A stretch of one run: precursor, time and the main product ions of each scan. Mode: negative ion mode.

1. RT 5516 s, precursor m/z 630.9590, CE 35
281.1096;43%
319.2524;67%
428.9506;32%
431.2477;88%
584.3144;93%
585.3450;64%
586.9485;79%
595.2527;100%
612.5068;87%
613.3510;75%

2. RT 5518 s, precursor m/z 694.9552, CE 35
631.0928;100%

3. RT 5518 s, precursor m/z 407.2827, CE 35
343.3858;6%
389.3569;100%

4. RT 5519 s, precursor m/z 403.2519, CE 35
254.8953;4%
275.2455;7%
321.2131;5%
339.3762;15%
356.9402;17%
359.3581;35%
369.4300;20%
371.1551;8%
385.1639;100%
387.4597;36%

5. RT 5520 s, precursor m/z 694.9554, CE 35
631.1352;100%

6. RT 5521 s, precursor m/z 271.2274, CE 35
197.0662;20%
209.1940;6%
223.8387;4%
225.2039;100%
227.0835;19%
235.1861;19%
241.1022;4%
251.1517;5%
253.2036;97%

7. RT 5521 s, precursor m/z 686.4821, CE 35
279.3191;100%
280.2408;45%
423.3671;11%
424.4294;26%
602.0551;8%
625.6584;7%
632.7197;6%
639.9780;4%
668.2387;8%
668.9380;7%

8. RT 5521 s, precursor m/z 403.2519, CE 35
148.9179;8%
171.0680;7%
313.3051;5%
339.2158;32%
341.3009;8%
357.2965;8%
359.4157;19%
373.1765;7%
385.3132;100%
387.4402;46%

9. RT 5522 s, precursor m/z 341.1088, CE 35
112.8875;9%
119.0651;10%
160.9371;12%
179.0167;60%
279.0723;13%
285.2171;13%
297.1998;28%
322.3532;10%
323.3110;100%
325.2325;37%

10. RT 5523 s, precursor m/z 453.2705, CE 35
407.3712;100%
435.0221;6%

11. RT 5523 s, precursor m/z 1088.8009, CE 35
688.5283;53%
740.9583;32%
789.9266;21%
835.6072;19%
915.3075;29%
993.6434;31%
1043.8668;100%
1045.3879;69%
1073.9313;25%
1082.9359;22%

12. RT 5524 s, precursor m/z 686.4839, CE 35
279.3140;100%
415.0692;3%
423.3901;7%
424.3683;7%
625.2163;5%
626.4221;6%
640.1561;10%
668.4089;23%
669.4471;4%

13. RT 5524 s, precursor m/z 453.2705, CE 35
200.8598;4%
408.3778;100%
436.1758;7%
439.0789;5%

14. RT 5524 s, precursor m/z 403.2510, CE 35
203.1948;8%
255.0891;18%
313.2433;14%
339.3735;43%
347.3147;9%
357.1954;13%
359.1204;30%
369.3022;11%
385.2616;88%
387.3745;100%

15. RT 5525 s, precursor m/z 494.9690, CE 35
431.0609;100%
456.2494;3%

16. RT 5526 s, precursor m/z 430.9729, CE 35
168.9793;81%
218.9376;7%
231.0351;16%
269.1775;4%
281.1220;100%
290.3155;5%
356.1932;4%
413.1271;13%

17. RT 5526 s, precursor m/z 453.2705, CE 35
407.4469;100%
435.0930;5%

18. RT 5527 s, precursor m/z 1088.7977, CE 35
533.2163;15%
713.8166;11%
759.5025;11%
836.5720;10%
961.6141;13%
978.3185;12%
1014.2510;9%
1043.4023;100%
1044.0151;45%
1045.6222;10%

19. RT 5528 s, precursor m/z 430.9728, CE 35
168.9816;71%
219.0314;9%
231.0093;7%
268.9997;5%
280.9763;100%
339.3833;6%
365.3932;3%
387.3742;8%
412.2050;9%
413.3245;6%

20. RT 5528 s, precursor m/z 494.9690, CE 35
431.0774;100%

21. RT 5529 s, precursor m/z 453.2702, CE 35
407.3581;100%

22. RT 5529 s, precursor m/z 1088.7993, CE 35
712.5420;13%
740.3631;10%
758.4286;19%
759.4535;23%
790.0240;8%
794.2083;11%
1042.3772;34%
1043.7354;100%
1059.6465;9%
1081.4398;10%

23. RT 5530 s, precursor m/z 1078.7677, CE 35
586.7549;3%
748.7776;29%
749.5649;47%
750.6174;100%
1034.9551;4%
1057.3353;3%

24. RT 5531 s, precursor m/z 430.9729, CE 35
169.0027;80%
241.0906;6%
269.0216;13%
280.9904;100%
341.1508;7%
384.2511;13%
385.2502;7%
387.3882;7%
412.4922;7%
413.5006;11%

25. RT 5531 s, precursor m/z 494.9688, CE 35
431.0625;100%

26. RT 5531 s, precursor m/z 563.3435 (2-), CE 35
269.0865;100%
270.2668;6%
281.3322;38%
311.0373;5%
431.2819;18%
443.3632;4%
489.4104;4%
517.1389;75%
519.2712;12%
545.4050;11%

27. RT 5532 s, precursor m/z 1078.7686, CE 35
748.5539;22%
749.6223;41%
750.5507;100%
1037.3340;4%

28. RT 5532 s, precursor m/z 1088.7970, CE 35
714.2537;7%
758.7413;16%
759.5434;56%
760.4128;16%
955.6069;8%
968.8347;9%
998.6277;7%
1043.6604;100%
1044.6924;34%
1065.3813;9%

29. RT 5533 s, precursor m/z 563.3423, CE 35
253.1264;4%
269.0852;100%
270.1726;8%
431.2326;18%
432.3359;4%
501.1583;6%
517.1492;46%
519.0493;6%
545.1837;8%
545.8780;6%

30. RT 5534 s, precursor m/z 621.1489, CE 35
361.3123;6%
468.0388;4%
547.4288;5%
574.3731;33%
575.3012;100%
576.2916;4%
578.3857;3%
585.8096;5%
602.9080;10%
611.5881;4%

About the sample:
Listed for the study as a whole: Petroselinum crispum, blank sample
Acquired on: LTQ-FT (Thermo Fisher Scientific)
Sample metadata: treatment: cultivation shelf grown, 15N labeled; tissue: root; cultivar: Paramount; organism: Petroselinum crispum
Data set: LC-MS analysis of parsley
